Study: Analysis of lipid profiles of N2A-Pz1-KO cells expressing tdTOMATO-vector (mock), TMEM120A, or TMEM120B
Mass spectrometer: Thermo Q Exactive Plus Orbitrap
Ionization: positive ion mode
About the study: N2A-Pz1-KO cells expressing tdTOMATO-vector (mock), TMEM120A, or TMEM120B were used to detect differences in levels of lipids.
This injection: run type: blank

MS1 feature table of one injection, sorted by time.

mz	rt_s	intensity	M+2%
551.8946	890	2.5e4	-
764.3478	890	2.5e4	-
342.3360	890	1.9e4	-
310.2299	890	1.8e4	-
920.3098	890	4.3e4	-
304.2994	890	4.3e4	-
1029.2904	890	4.1e4	-
354.3360	890	2.7e4	-
307.0989	890	2.4e4	-
420.2949	890	2.2e4	-
613.6315	890	2.0e4	-
618.9796	890	1.8e4	-
464.4901	890	1.7e4	-
698.6280	891	3.4e4	-
668.6542	891	3.2e4	-
630.5809	891	3.1e4	-
633.5056	891	2.7e4	-
436.3992	891	2.3e4	-
922.3087	891	2.3e4	-
332.2791	891	2.2e4	-
358.3097	891	2.2e4	-
592.5292	891	2.0e4	-
712.6441	891	2.6e4	-
319.2263	892	2.7e4	-
616.5775	892	2.6e4	-
590.9480	892	2.5e4	-
584.5969	892	2.2e4	-
306.2633	892	1.5e4	-
921.3104	892	2.6e4	-
1063.3010	892	2.1e4	-
761.2179	892	1.8e4	-
477.5024	893	5.7e4	-
612.6282	893	4.9e4	-
640.5865	893	4.8e4	-
652.0036	893	3.3e4	-
449.4711	893	3.0e4	-
596.6336	893	2.0e4	-
465.2954	893	1.6e4	-
1066.2998	893	4.1e4	-
535.5443	893	4.0e4	-
603.6053	893	3.2e4	-
374.3260	893	2.6e4	-
686.1989	893	2.5e4	-
487.3583	893	2.2e4	-
582.6180	893	2.1e4	-
450.3569	893	1.8e4	-
636.6277	893	1.6e4	-
567.9146	894	3.3e4	-
421.4398	894	2.5e4	-
598.5758	894	2.4e4	-
545.4566	894	1.9e4	-
409.4396	894	1.5e4	-
1102.8095	894	4.1e4	-
1100.8106	894	3.9e4	-
599.6522	894	3.2e4	-
766.5345	894	2.8e4	-
628.5863	894	2.6e4	-
318.1907	894	2.1e4	-
435.0401	894	1.7e4	-
612.5917	894	1.5e4	-
445.4077	895	2.1e4	-
638.6551	895	1.9e4	-
638.5709	895	1.8e4	-
364.3414	895	1.7e4	-
549.5594	895	4.8e4	-
804.6831	895	2.2e4	-
1104.3087	895	1.7e4	-
534.8853	896	5.7e4	-
549.4709	896	4.1e4	-
598.6126	896	2.9e4	-
344.3153	896	1.5e4	-
566.5862	896	4.6e4	-
563.5754	896	3.1e4	-
314.3411	896	1.6e4	-
316.2477	896	1.6e4	-
372.2560	896	1.5e4	-
1140.3186	897	3.7e4	-
575.5028	897	3.3e4	-
1103.3092	897	3.1e4	-
724.4875	897	2.9e4	-
462.3689	897	2.4e4	-
830.6986	897	1.7e4	-
349.1346	897	1.5e4	-
581.6052	897	3.5e4	-
596.5969	897	3.0e4	-
369.3833	897	1.7e4	-
442.3004	897	1.7e4	-
556.5288	897	1.6e4	-
423.3077	897	1.5e4	-
572.5239	897	1.4e4	-
642.5658	898	3.2e4	-
565.6021	898	2.4e4	-
595.6208	898	2.4e4	-
1100.3102	898	2.2e4	-
402.3573	898	2.0e4	-
490.4613	898	1.9e4	-
437.3448	898	1.5e4	-
1139.3193	899	5.7e4	-
712.6803	899	3.8e4	-
567.9138	899	3.4e4	-
638.6435	899	2.7e4	-
544.4931	899	2.6e4	-
536.5760	899	2.4e4	-
321.3147	899	1.7e4	-
1137.3194	899	1.5e4	-
1131.3135	899	3.7e4	-
448.2536	899	2.8e4	-
352.2476	899	2.3e4	-
764.3479	899	1.9e4	-
423.4553	899	1.7e4	-
486.4511	899	1.5e4	-
594.6175	900	5.1e4	-
394.2431	900	1.7e4	-
446.3471	900	1.7e4	-
665.6990	900	1.7e4	-
684.3950	900	1.5e4	-
650.6433	900	3.5e4	-
1174.8296	900	2.9e4	-
311.2939	900	1.7e4	-
830.6620	900	1.6e4	-
1176.3286	901	5.2e4	-
807.6234	901	4.5e4	-
680.5812	901	2.5e4	-
490.2641	901	2.1e4	-
450.3570	901	2.0e4	-
437.4710	901	1.8e4	-
446.2379	901	1.6e4	-
704.7268	901	1.5e4	-
812.6962	901	5.4e4	-
1138.3199	901	4.8e4	-
682.6697	901	3.0e4	-
433.3300	901	2.6e4	-
798.6806	901	2.3e4	-
465.5024	901	1.6e4	-
792.6044	902	3.6e4	-
846.6937	902	3.2e4	-
706.0675	902	2.2e4	-
1178.3277	902	2.0e4	-
648.0096	902	2.9e4	-
722.5258	902	2.0e4	-
342.3362	902	2.0e4	-
317.3238	902	1.6e4	-
437.3450	903	2.1e4	-
768.6700	903	1.8e4	-
479.3715	903	1.8e4	-
654.6386	903	1.6e4	-
817.6512	903	1.4e4	-
341.3045	903	4.8e4	-
1175.8289	903	4.7e4	-
582.5813	903	2.0e4	-
872.7091	904	5.2e4	-
524.5760	904	4.9e4	-
813.6998	904	2.6e4	-
726.6959	904	2.4e4	-
398.3734	904	2.1e4	-
326.2684	904	1.4e4	-
652.6592	904	2.9e4	-
464.3483	904	2.5e4	-
392.2637	904	2.0e4	-
713.6838	904	1.9e4	-
372.2073	904	1.6e4	-
505.5336	905	4.5e4	-
655.0010	905	3.7e4	-
664.5866	905	3.0e4	-
662.5404	905	2.0e4	-
601.5177	905	1.9e4	-
340.2686	905	1.8e4	-
567.9128	905	4.4e4	-
670.6337	905	3.7e4	-
404.2354	905	2.0e4	-
584.5602	905	1.9e4	-
305.2509	905	1.7e4	-
634.6486	905	1.6e4	-
699.2549	905	1.4e4	-
664.0202	905	1.4e4	-
545.4560	906	3.6e4	-
626.6803	906	3.0e4	-
510.5605	906	2.4e4	-
741.6787	906	1.9e4	-
465.2955	906	1.7e4	-
696.6857	906	3.2e4	-
644.6087	906	3.1e4	-
658.5877	907	3.6e4	-
556.5291	907	3.4e4	-
558.5084	907	2.2e4	-
626.6442	907	1.9e4	-
641.5108	907	1.8e4	-
392.9931	907	1.7e4	-
324.2375	907	1.6e4	-
566.5690	907	1.5e4	-
640.6959	907	4.4e4	-
726.6598	907	3.7e4	-
381.2167	907	2.9e4	-
561.5596	907	1.7e4	-
648.6071	908	4.3e4	-
661.5368	908	4.2e4	-
740.6754	908	3.7e4	-
603.5340	908	2.6e4	-
337.3289	908	2.0e4	-
456.3906	908	1.8e4	-
869.8072	908	1.8e4	-
316.2841	908	1.7e4	-
399.2357	908	1.6e4	-
417.3763	908	1.5e4	-
473.3982	908	1.9e4	-
413.3618	908	1.6e4	-
321.1489	908	1.6e4	-
640.6598	909	2.8e4	-
506.5372	909	2.1e4	-
866.8584	909	2.1e4	-
584.4727	909	1.9e4	-
645.6522	909	1.8e4	-
600.5920	909	1.8e4	-
370.3310	909	1.7e4	-
367.3354	909	1.5e4	-
577.5912	909	3.4e4	-
682.5971	909	2.4e4	-
494.5654	909	1.9e4	-
479.3717	909	1.7e4	-
491.5181	910	3.2e4	-
591.6070	910	2.8e4	-
612.6648	910	1.7e4	-
363.2300	910	1.6e4	-
410.2402	910	3.2e4	-
446.2380	910	2.0e4	-
655.6785	910	1.8e4	-
598.5760	910	1.5e4	-
483.4080	910	1.5e4	-
624.6281	911	4.2e4	-
638.6805	911	1.9e4	-
436.2537	911	1.8e4	-
369.3833	911	1.7e4	-
617.6220	911	1.5e4	-
538.5915	911	1.5e4	-
348.2738	911	1.4e4	-
534.9617	911	1.4e4	-
544.5083	911	4.6e4	-
605.6226	911	2.5e4	-
692.7270	911	2.5e4	-
624.6648	911	2.0e4	-
637.6681	911	1.7e4	-
608.6330	912	3.8e4	-
740.7116	912	3.1e4	-
520.5530	912	2.5e4	-
577.5194	912	2.1e4	-
565.9463	912	1.6e4	-
493.5336	912	1.6e4	-
329.2465	912	1.5e4	-
428.3808	912	1.4e4	-
654.6753	913	3.5e4	-
451.4503	913	2.0e4	-
705.5804	913	1.7e4	-
372.2074	913	1.6e4	-
656.6176	913	1.5e4	-
699.5945	913	4.1e4	-
710.7013	913	2.7e4	-
706.7427	913	2.3e4	-
666.6743	913	2.2e4	-
658.5095	913	1.7e4	-
670.5972	914	2.9e4	-
400.3497	914	1.4e4	-
519.5495	914	4.3e4	-
619.9784	914	3.0e4	-
465.3763	914	1.9e4	-
584.4727	914	1.6e4	-
364.3415	914	1.5e4	-
732.6160	915	5.4e4	-
517.4293	915	1.4e4	-
531.8888	915	4.7e4	-
324.2377	915	1.8e4	-
310.2301	915	1.4e4	-
622.6488	916	5.0e4	-
572.5242	916	4.2e4	-
436.3992	916	2.3e4	-
367.3355	916	1.9e4	-
462.3687	916	1.8e4	-
681.4825	916	1.8e4	-
563.5222	916	1.5e4	-
461.1718	916	1.5e4	-
636.6646	916	3.4e4	-
1035.0403	916	2.0e4	-
609.6366	916	1.9e4	-
700.5977	916	1.9e4	-
628.4985	916	1.6e4	-
454.8666	916	1.5e4	-
452.3212	916	1.5e4	-
314.2684	916	1.4e4	-
388.2535	916	1.4e4	-
305.2511	917	1.6e4	-
724.6139	917	1.6e4	-
623.6522	917	2.1e4	-
487.4465	917	1.9e4	-
625.6316	917	1.7e4	-
840.7276	917	1.7e4	-
302.1439	917	1.6e4	-
754.7273	917	1.5e4	-
900.7407	918	3.0e4	-
351.3041	918	1.9e4	-
326.3777	918	1.6e4	-
1036.0439	918	1.6e4	-
590.5503	918	1.6e4	-
582.5814	918	1.5e4	-
358.2406	918	1.5e4	-
874.7257	918	2.9e4	-
720.7585	918	2.0e4	-
479.5180	918	1.4e4	-
321.3148	919	1.7e4	-
538.5918	919	1.5e4	-
562.9930	919	1.5e4	-
470.4065	919	1.8e4	-
680.6904	920	2.7e4	-
398.3736	920	1.5e4	-
394.2433	920	1.4e4	-
769.7099	920	1.4e4	-
410.3471	920	2.4e4	-
392.2273	920	1.5e4	-
552.6073	921	3.4e4	-
689.5681	921	2.5e4	-
754.6911	921	2.4e4	-
533.5653	921	1.9e4	-
724.7169	922	3.4e4	-
367.1900	922	2.6e4	-
321.1490	922	1.7e4	-
476.3214	922	1.6e4	-
901.7439	922	1.6e4	-
316.2842	922	1.4e4	-
465.4661	922	1.4e4	-
1061.0561	922	5.4e4	-
826.7119	922	1.8e4	-
696.6493	922	1.5e4	-
768.7067	923	2.8e4	-
619.6381	923	2.2e4	-
664.0206	923	1.7e4	-
752.5636	923	1.6e4	-
505.8891	923	1.5e4	-
682.7429	923	4.3e4	-
567.9145	923	3.9e4	-
556.4415	923	2.4e4	-
326.3777	923	1.9e4	-
442.3005	923	1.5e4	-
437.3450	923	1.4e4	-
755.6946	923	1.4e4	-
547.5807	924	2.7e4	-
682.7069	924	2.7e4	-
687.6987	924	1.5e4	-
768.7432	924	1.5e4	-
348.2740	924	1.4e4	-
546.5238	924	1.4e4	-
460.3266	924	1.4e4	-
507.5496	924	2.3e4	-
437.3733	924	1.8e4	-
628.4987	924	1.5e4	-
417.3763	924	1.5e4	-
584.5606	925	4.1e4	-
651.0060	925	4.0e4	-
590.9478	925	1.9e4	-
370.2946	925	1.5e4	-
681.4826	925	1.4e4	-
668.7274	925	2.5e4	-
738.7324	925	2.5e4	-
529.8878	925	2.1e4	-
668.6913	925	1.8e4	-
684.3955	926	1.8e4	-
451.4867	927	2.1e4	-
684.6490	927	1.9e4	-
534.9620	927	1.9e4	-
517.4296	927	1.8e4	-
311.2940	927	1.5e4	-
818.3585	927	1.4e4	-
372.2074	927	1.4e4	-
381.2824	927	4.5e4	-
384.2950	927	4.1e4	-
696.7224	927	2.4e4	-
400.3496	927	1.7e4	-
452.3213	927	1.4e4	-
698.6285	928	2.8e4	-
633.6537	928	2.0e4	-
694.7056	928	1.9e4	-
420.4041	928	1.5e4	-
564.9173	928	3.3e4	-
468.5134	928	2.0e4	-
647.6695	928	1.5e4	-
509.5036	929	5.0e4	-
664.6957	929	3.6e4	-
370.3311	929	1.8e4	-
465.3765	929	1.7e4	-
462.3688	929	1.6e4	-
478.4463	929	1.5e4	-
537.9602	929	2.4e4	-
311.3133	929	1.6e4	-
1087.0718	930	5.0e4	-
716.6698	930	1.7e4	-
479.4819	930	2.7e4	-
302.1958	930	1.7e4	-
578.6228	930	1.5e4	-
600.5556	931	3.9e4	-
734.7741	931	1.6e4	-
476.3215	931	1.4e4	-
751.6421	931	1.7e4	-
650.6801	932	2.6e4	-
